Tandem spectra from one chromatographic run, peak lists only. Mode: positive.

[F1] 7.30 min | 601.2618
#1 m_z 601.264, abundance 100
#2 m_z 568.359, abundance 1
#3 m_z 542.337, abundance 1
#4 m_z 541.335, abundance 5
#5 m_z 484.309, abundance 1
#6 m_z 452.271, abundance 1
#7 m_z 345.027, abundance 1
#8 m_z 339.290, abundance 3
#9 m_z 289.003, abundance 1
#10 m_z 271.987, abundance 1
#11 m_z 270.986, abundance 6
#12 m_z 200.954, abundance 1
#13 m_z 198.965, abundance 1
#14 m_z 173.023, abundance 1

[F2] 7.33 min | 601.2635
#1 m_z 601.263, abundance 100
#2 m_z 541.326, abundance 1
#3 m_z 345.023, abundance 1
#4 m_z 339.291, abundance 1
#5 m_z 288.995, abundance 1
#6 m_z 271.990, abundance 1
#7 m_z 270.985, abundance 5

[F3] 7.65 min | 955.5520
#1 m_z 955.551, abundance 100
#2 m_z 834.447, abundance 1
#3 m_z 833.438, abundance 1
#4 m_z 808.480, abundance 1
#5 m_z 563.287, abundance 1
#6 m_z 492.234, abundance 1
#7 m_z 491.228, abundance 2

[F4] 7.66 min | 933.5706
#1 m_z 933.568, abundance 100
#2 m_z 906.577, abundance 9
#3 m_z 905.574, abundance 14
#4 m_z 752.461, abundance 9
#5 m_z 622.368, abundance 32
#6 m_z 621.364, abundance 70
#7 m_z 593.373, abundance 19
#8 m_z 410.265, abundance 18
#9 m_z 361.192, abundance 10
#10 m_z 360.191, abundance 50
#11 m_z 313.212, abundance 31
#12 m_z 285.218, abundance 17
#13 m_z 279.172, abundance 8
#14 m_z 263.138, abundance 10

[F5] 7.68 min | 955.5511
#1 m_z 955.552, abundance 100
#2 m_z 834.452, abundance 1
#3 m_z 833.438, abundance 1
#4 m_z 809.485, abundance 1
#5 m_z 808.485, abundance 1
#6 m_z 563.285, abundance 1
#7 m_z 492.228, abundance 1
#8 m_z 491.229, abundance 2

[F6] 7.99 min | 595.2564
#1 m_z 595.257, abundance 100
#2 m_z 568.272, abundance 4
#3 m_z 536.236, abundance 15
#4 m_z 535.234, abundance 33
#5 m_z 462.204, abundance 8

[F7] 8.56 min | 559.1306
#1 m_z 559.133, abundance 100
#2 m_z 556.427, abundance 3
#3 m_z 517.295, abundance 2
#4 m_z 357.070, abundance 2
#5 m_z 225.061, abundance 2
#6 m_z 223.065, abundance 2
#7 m_z 184.889, abundance 3

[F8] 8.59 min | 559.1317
#1 m_z 559.131, abundance 100
#2 m_z 556.421, abundance 4
#3 m_z 517.292, abundance 6
#4 m_z 377.199, abundance 5
#5 m_z 242.845, abundance 4
#6 m_z 184.889, abundance 18

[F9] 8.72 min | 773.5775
#1 m_z 773.575, abundance 100
#2 m_z 609.213, abundance 1
#3 m_z 184.890, abundance 2

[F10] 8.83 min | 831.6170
#1 m_z 831.617, abundance 100
#2 m_z 184.075, abundance 4

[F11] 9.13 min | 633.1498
#1 m_z 633.150, abundance 100
#2 m_z 184.889, abundance 3
#3 m_z 145.049, abundance 3

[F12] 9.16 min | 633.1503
#1 m_z 633.150, abundance 100
#2 m_z 357.073, abundance 2
#3 m_z 347.095, abundance 2
#4 m_z 184.888, abundance 3
#5 m_z 82.946, abundance 2

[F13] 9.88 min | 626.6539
#1 m_z 625.034, abundance 11
#2 m_z 624.031, abundance 65
#3 m_z 623.033, abundance 100
#4 m_z 622.028, abundance 11
#5 m_z 541.005, abundance 15
#6 m_z 478.986, abundance 6
#7 m_z 457.999, abundance 5
#8 m_z 413.981, abundance 7
#9 m_z 341.244, abundance 7
#10 m_z 311.291, abundance 5
#11 m_z 290.929, abundance 5
#12 m_z 243.943, abundance 5
#13 m_z 191.902, abundance 7
#14 m_z 190.901, abundance 30

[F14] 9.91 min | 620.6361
#1 m_z 558.018, abundance 33
#2 m_z 541.008, abundance 8
#3 m_z 540.007, abundance 100
#4 m_z 477.989, abundance 41
#5 m_z 475.992, abundance 15
#6 m_z 457.982, abundance 6
#7 m_z 455.987, abundance 20
#8 m_z 415.972, abundance 13
#9 m_z 413.977, abundance 10
#10 m_z 393.972, abundance 21
#11 m_z 373.967, abundance 5
#12 m_z 351.960, abundance 8
#13 m_z 331.952, abundance 11
#14 m_z 289.946, abundance 6

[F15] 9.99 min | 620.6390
#1 m_z 558.016, abundance 39
#2 m_z 541.007, abundance 12
#3 m_z 540.005, abundance 100
#4 m_z 477.990, abundance 40
#5 m_z 475.993, abundance 23
#6 m_z 457.982, abundance 5
#7 m_z 455.989, abundance 19
#8 m_z 415.973, abundance 10
#9 m_z 413.976, abundance 11
#10 m_z 393.971, abundance 20
#11 m_z 351.960, abundance 7
#12 m_z 331.953, abundance 12
#13 m_z 289.943, abundance 6
#14 m_z 269.936, abundance 5

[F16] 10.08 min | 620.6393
#1 m_z 558.017, abundance 29
#2 m_z 541.013, abundance 8
#3 m_z 540.005, abundance 100
#4 m_z 478.983, abundance 5
#5 m_z 477.989, abundance 35
#6 m_z 475.995, abundance 15
#7 m_z 455.989, abundance 18
#8 m_z 415.973, abundance 10
#9 m_z 413.976, abundance 15
#10 m_z 393.969, abundance 21
#11 m_z 351.960, abundance 8
#12 m_z 331.954, abundance 9
#13 m_z 289.944, abundance 8
#14 m_z 284.813, abundance 5

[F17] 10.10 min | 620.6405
#1 m_z 558.015, abundance 34
#2 m_z 541.007, abundance 11
#3 m_z 540.006, abundance 100
#4 m_z 477.988, abundance 35
#5 m_z 475.992, abundance 21
#6 m_z 457.983, abundance 8
#7 m_z 455.988, abundance 16
#8 m_z 415.972, abundance 15
#9 m_z 413.977, abundance 13
#10 m_z 393.970, abundance 17
#11 m_z 351.960, abundance 8
#12 m_z 333.949, abundance 6
#13 m_z 331.951, abundance 11
#14 m_z 287.950, abundance 5

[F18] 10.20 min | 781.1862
#1 m_z 781.189, abundance 100
#2 m_z 400.730, abundance 2
#3 m_z 357.068, abundance 2
#4 m_z 356.069, abundance 2
#5 m_z 355.074, abundance 3
#6 m_z 352.797, abundance 2
#7 m_z 342.771, abundance 3
#8 m_z 299.060, abundance 1
#9 m_z 284.814, abundance 5
#10 m_z 282.816, abundance 2
#11 m_z 223.066, abundance 1
#12 m_z 80.948, abundance 2

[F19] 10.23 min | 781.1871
#1 m_z 781.188, abundance 100
#2 m_z 447.166, abundance 1
#3 m_z 400.727, abundance 2
#4 m_z 357.079, abundance 3
#5 m_z 356.072, abundance 2
#6 m_z 355.068, abundance 2
#7 m_z 347.096, abundance 2
#8 m_z 342.772, abundance 2
#9 m_z 299.065, abundance 1
#10 m_z 284.813, abundance 5
#11 m_z 223.065, abundance 2
#12 m_z 107.967, abundance 3

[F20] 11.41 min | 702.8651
#1 m_z 430.913, abundance 6
#2 m_z 362.926, abundance 14
#3 m_z 226.951, abundance 100
#4 m_z 200.952, abundance 6
#5 m_z 158.964, abundance 34
#6 m_z 90.978, abundance 12

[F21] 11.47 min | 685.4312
#1 m_z 685.436, abundance 100
#2 m_z 347.099, abundance 4
#3 m_z 226.952, abundance 18
#4 m_z 216.921, abundance 14
#5 m_z 200.949, abundance 2
#6 m_z 158.963, abundance 13
#7 m_z 90.976, abundance 5

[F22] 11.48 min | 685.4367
#1 m_z 685.437, abundance 100
#2 m_z 420.886, abundance 1
#3 m_z 240.966, abundance 2
#4 m_z 226.950, abundance 8
#5 m_z 218.922, abundance 1
#6 m_z 216.921, abundance 5
#7 m_z 176.065, abundance 1
#8 m_z 175.032, abundance 1
#9 m_z 158.964, abundance 5
#10 m_z 90.977, abundance 3

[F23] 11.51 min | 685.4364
#1 m_z 685.435, abundance 100
#2 m_z 226.951, abundance 3
#3 m_z 216.921, abundance 1
#4 m_z 200.949, abundance 1
#5 m_z 158.964, abundance 2
#6 m_z 90.975, abundance 1

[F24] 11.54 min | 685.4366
#1 m_z 685.436, abundance 100
#2 m_z 683.593, abundance 1
#3 m_z 242.930, abundance 1
#4 m_z 226.951, abundance 9
#5 m_z 218.920, abundance 1
#6 m_z 216.922, abundance 3
#7 m_z 176.068, abundance 1
#8 m_z 175.034, abundance 1
#9 m_z 158.965, abundance 4
#10 m_z 90.976, abundance 2

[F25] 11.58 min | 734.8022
#1 m_z 362.927, abundance 11
#2 m_z 294.939, abundance 7
#3 m_z 226.951, abundance 100
#4 m_z 158.964, abundance 35
#5 m_z 90.977, abundance 11

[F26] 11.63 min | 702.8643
#1 m_z 362.925, abundance 12
#2 m_z 227.955, abundance 5
#3 m_z 226.951, abundance 100
#4 m_z 158.964, abundance 22
#5 m_z 90.977, abundance 7

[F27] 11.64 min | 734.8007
#1 m_z 691.509, abundance 5
#2 m_z 430.910, abundance 5
#3 m_z 362.926, abundance 12
#4 m_z 227.953, abundance 5
#5 m_z 226.951, abundance 100
#6 m_z 158.964, abundance 25
#7 m_z 90.977, abundance 6

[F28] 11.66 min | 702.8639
#1 m_z 430.912, abundance 7
#2 m_z 362.925, abundance 21
#3 m_z 226.951, abundance 100
#4 m_z 158.963, abundance 25
#5 m_z 90.977, abundance 7

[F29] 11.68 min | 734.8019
#1 m_z 430.911, abundance 6
#2 m_z 362.925, abundance 14
#3 m_z 294.938, abundance 4
#4 m_z 227.954, abundance 4
#5 m_z 226.951, abundance 100
#6 m_z 158.963, abundance 30
#7 m_z 90.976, abundance 6

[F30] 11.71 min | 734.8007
#1 m_z 362.926, abundance 10
#2 m_z 226.951, abundance 100
#3 m_z 158.964, abundance 27
#4 m_z 90.976, abundance 7

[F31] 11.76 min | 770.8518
#1 m_z 430.913, abundance 14
#2 m_z 362.927, abundance 20
#3 m_z 294.942, abundance 6
#4 m_z 226.951, abundance 100
#5 m_z 158.963, abundance 22
#6 m_z 90.977, abundance 6

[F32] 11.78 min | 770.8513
#1 m_z 430.914, abundance 12
#2 m_z 362.926, abundance 23
#3 m_z 294.939, abundance 6
#4 m_z 226.951, abundance 100
#5 m_z 158.964, abundance 17
#6 m_z 90.977, abundance 6

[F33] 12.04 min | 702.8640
#1 m_z 430.912, abundance 5
#2 m_z 362.926, abundance 16
#3 m_z 294.939, abundance 4
#4 m_z 226.951, abundance 100
#5 m_z 158.964, abundance 27
#6 m_z 90.977, abundance 5

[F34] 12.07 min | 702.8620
#1 m_z 430.911, abundance 5
#2 m_z 362.926, abundance 13
#3 m_z 227.954, abundance 5
#4 m_z 226.951, abundance 100
#5 m_z 158.963, abundance 23
#6 m_z 90.977, abundance 6

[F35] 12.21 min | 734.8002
#1 m_z 430.914, abundance 10
#2 m_z 362.926, abundance 20
#3 m_z 294.943, abundance 6
#4 m_z 227.954, abundance 5
#5 m_z 226.951, abundance 100
#6 m_z 158.964, abundance 34
#7 m_z 90.976, abundance 9

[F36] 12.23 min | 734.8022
#1 m_z 430.912, abundance 5
#2 m_z 362.926, abundance 17
#3 m_z 294.938, abundance 7
#4 m_z 226.951, abundance 100
#5 m_z 158.964, abundance 26
#6 m_z 90.977, abundance 9

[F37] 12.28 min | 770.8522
#1 m_z 430.914, abundance 15
#2 m_z 362.927, abundance 22
#3 m_z 294.937, abundance 6
#4 m_z 227.956, abundance 4
#5 m_z 226.952, abundance 100
#6 m_z 158.964, abundance 19
#7 m_z 90.976, abundance 7

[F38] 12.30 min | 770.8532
#1 m_z 430.914, abundance 12
#2 m_z 362.927, abundance 22
#3 m_z 294.937, abundance 8
#4 m_z 226.951, abundance 100
#5 m_z 158.964, abundance 18
#6 m_z 90.977, abundance 6

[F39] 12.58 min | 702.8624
#1 m_z 430.913, abundance 7
#2 m_z 362.927, abundance 17
#3 m_z 294.939, abundance 5
#4 m_z 226.951, abundance 100
#5 m_z 158.964, abundance 23
#6 m_z 90.977, abundance 8

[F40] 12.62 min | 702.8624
#1 m_z 362.925, abundance 14
#2 m_z 362.850, abundance 4
#3 m_z 294.940, abundance 4
#4 m_z 294.864, abundance 6
#5 m_z 227.956, abundance 5
#6 m_z 226.951, abundance 100
#7 m_z 200.952, abundance 5
#8 m_z 158.964, abundance 32
#9 m_z 90.977, abundance 8

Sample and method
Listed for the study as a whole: Ulva, Gracilaria, Asparagopsis, Halymenia
Acquired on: maXis
Preparation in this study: 50% methanol/water extracts of dried seaweed; LC-MS/MS on a Bruker maXis qTOF.
Extract: 50% methanol/water
Material: seaweed thallus
Study: Macroalgae samples from Kona, HI
